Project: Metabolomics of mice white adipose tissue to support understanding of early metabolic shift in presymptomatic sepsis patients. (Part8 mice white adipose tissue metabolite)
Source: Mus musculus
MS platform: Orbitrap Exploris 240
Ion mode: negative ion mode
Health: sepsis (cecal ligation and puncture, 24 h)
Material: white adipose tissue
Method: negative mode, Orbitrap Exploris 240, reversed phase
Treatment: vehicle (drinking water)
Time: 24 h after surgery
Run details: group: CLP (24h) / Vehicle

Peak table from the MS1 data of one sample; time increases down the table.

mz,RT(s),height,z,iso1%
347.832,3,1.3e5,-,-
349.829,3,1.1e5,-,-
123.902,4,1.4e5,-,-
169.925,4,1.3e5,-,-
157.899,4,9.5e4,-,-
252.916,4,6.5e4,-,-
451.808,5,3.5e4,-,-
509.797,6,4.3e4,-,-
348.859,7,2.0e5,-,-
143.935,7,1.5e5,-,-
133.907,7,9.0e4,-,-
232.931,7,7.5e4,-,-
611.718,7,7.2e4,1,30
188.942,7,6.6e4,-,-
175.942,7,3.6e4,-,-
465.787,8,1.7e5,1,33
274.859,8,9.8e4,-,-
362.875,8,8.2e4,-,-
496.790,8,6.1e4,1,26
654.721,8,5.7e4,-,-
104.929,8,5.3e4,-,-
229.937,8,4.5e4,-,-
142.897,8,3.3e4,-,-
308.864,9,1.9e5,-,-
170.871,9,1.5e5,-,-
182.897,9,1.2e5,-,-
494.790,9,1.2e5,-,-
144.943,9,1.2e5,-,-
102.934,9,1.2e5,-,-
172.868,9,1.1e5,-,-
554.720,9,1.0e5,-,-
334.864,9,9.5e4,-,-
128.878,9,9.0e4,-,-
482.790,9,8.8e4,-,-
349.868,9,8.5e4,-,-
298.835,9,8.0e4,-,-
322.879,9,6.6e4,-,-
408.789,9,6.2e4,-,-
262.858,9,5.9e4,-,-
138.907,9,5.6e4,-,-
92.920,9,5.3e4,-,-
556.719,9,5.2e4,-,-
484.789,9,5.2e4,-,-
339.838,9,4.8e4,-,-
316.870,9,4.4e4,-,-
420.790,9,4.3e4,-,-
324.835,9,4.2e4,-,-
252.830,9,4.1e4,-,-
321.872,9,3.9e4,-,-
297.827,9,3.3e4,-,-
264.874,9,3.2e4,-,-
447.815,9,3.1e4,-,-
159.916,9,3.1e4,-,-
100.905,9,1.1e5,-,-
121.913,9,5.9e4,-,-
316.801,9,4.5e4,-,-
476.819,9,3.2e4,-,-
100.904,10,5.2e4,-,-
100.953,10,4.8e4,-,-
280.869,10,4.6e4,-,-
108.936,10,3.3e4,-,-
146.923,11,1.4e5,-,-
344.829,12,3.5e4,-,-
159.869,12,1.2e5,-,-
184.957,12,7.7e4,-,-
330.887,12,7.6e4,-,-
159.887,12,7.4e4,-,-
270.866,12,3.7e4,-,-
305.860,12,3.3e4,-,-
210.884,13,5.6e4,-,-
161.885,13,5.0e4,-,-
230.766,14,1.6e5,-,-
138.860,14,9.8e4,-,-
416.797,14,7.7e4,-,-
236.759,14,7.0e4,-,-
255.770,14,5.7e4,-,-
253.773,14,4.0e4,-,-
215.926,15,4.0e4,-,-
180.879,15,3.6e4,-,-
320.859,15,3.5e4,-,-
193.877,15,3.2e4,-,-
142.947,16,4.9e4,-,-
154.947,17,1.5e5,-,-
200.933,17,7.6e4,-,-
172.938,17,4.3e4,-,-
257.768,17,3.9e4,-,-
344.866,18,1.8e5,1,15
334.838,18,1.2e5,-,-
178.880,18,8.2e4,-,-
212.882,18,4.7e4,-,-
169.945,18,3.6e4,-,-
199.936,20,7.3e4,-,-
562.728,20,3.9e4,-,-
342.871,20,3.5e4,-,-
197.940,21,1.0e5,-,-
543.803,21,3.1e4,-,-
336.835,22,4.6e4,-,-
343.870,22,3.1e4,-,-
196.941,23,1.3e5,-,-
462.797,24,3.4e4,-,-
418.796,24,3.3e4,-,-
126.952,25,3.1e4,-,-
224.921,27,3.4e4,-,-
464.796,27,3.2e4,-,-
107.907,27,3.2e4,-,-
461.795,29,1.2e5,-,-
459.799,29,3.5e4,-,-
320.865,30,3.2e4,-,-
123.902,30,1.8e5,-,-
129.936,33,1.5e5,-,-
103.920,33,6.0e4,-,-
151.897,33,4.0e4,-,-
203.844,33,3.2e4,-,-
161.850,33,1.9e5,-,-
153.913,33,1.8e5,-,-
189.871,33,1.5e5,-,-
133.907,33,1.2e5,-,-
143.884,33,9.6e4,-,-
346.865,33,5.6e4,-,-
191.867,33,3.8e4,-,-
179.842,33,3.6e4,-,-
168.946,33,3.5e4,-,-
263.866,37,4.4e4,-,-
463.794,38,1.1e5,-,-
141.868,39,3.6e4,-,-
100.905,39,3.4e4,-,-
453.787,40,7.8e4,-,-
315.864,40,1.1e5,-,-
455.759,40,3.3e4,-,-
157.863,43,5.5e4,-,-
119.907,43,4.1e4,-,-
126.874,43,3.7e4,-,-
129.867,43,1.6e5,-,-
267.848,44,3.6e4,-,-
123.878,45,1.2e5,-,-
173.926,45,7.6e4,-,-
133.907,46,1.3e5,-,-
213.873,46,1.1e5,-,-
240.872,46,3.9e4,-,-
209.834,46,1.7e5,-,-
145.881,46,6.6e4,-,-
85.947,46,5.4e4,-,-
210.879,46,5.2e4,-,-
181.907,46,3.4e4,-,-
93.909,47,3.6e4,-,-
352.853,49,7.6e4,-,-
116.929,50,2.0e5,-,-
219.863,50,2.0e5,-,-
148.879,50,8.6e4,-,-
265.890,50,6.9e4,-,-
275.918,50,6.4e4,-,-
171.879,50,5.1e4,-,-
150.876,50,3.2e4,-,-
223.902,51,1.4e5,-,-
133.907,51,1.2e5,-,-
293.885,51,7.3e4,-,-
155.910,51,6.5e4,-,-
159.894,51,4.7e4,-,-
455.786,51,4.3e4,-,-
238.875,51,1.2e5,-,-
141.912,51,5.6e4,-,-
257.819,52,5.2e4,-,-
195.907,52,4.0e4,-,-
173.876,52,3.6e4,-,-
102.934,53,9.6e4,-,-
226.900,53,6.8e4,-,-
500.785,53,4.4e4,-,-
248.904,54,8.3e4,-,-
221.842,54,1.3e5,-,-
207.919,54,3.4e4,-,-
193.877,55,3.2e4,-,-
133.907,56,9.2e4,-,-
163.847,56,1.9e5,-,-
197.808,56,8.2e4,-,-
242.887,56,6.2e4,-,-
195.811,56,6.2e4,-,-
165.844,56,6.1e4,-,-
228.846,56,5.9e4,-,-
283.856,56,4.0e4,-,-
230.843,56,3.9e4,-,-
199.805,56,3.4e4,-,-
231.871,57,9.0e4,-,-
187.861,57,6.4e4,-,-
164.836,57,6.1e4,-,-
255.822,57,5.3e4,-,-
153.900,57,3.8e4,-,-
219.845,58,1.9e5,-,-
162.839,58,1.8e5,-,-
160.842,58,1.7e5,-,-
303.913,58,6.2e4,-,-
265.851,58,4.8e4,-,-
183.848,58,4.6e4,-,-
189.858,58,4.0e4,-,-
223.839,58,3.4e4,-,-
246.965,58,4.2e4,-,-
133.907,59,1.0e5,-,-
437.814,59,3.8e4,-,-
233.931,60,1.6e5,-,-
159.860,60,4.2e4,-,-
342.825,60,3.9e4,-,-
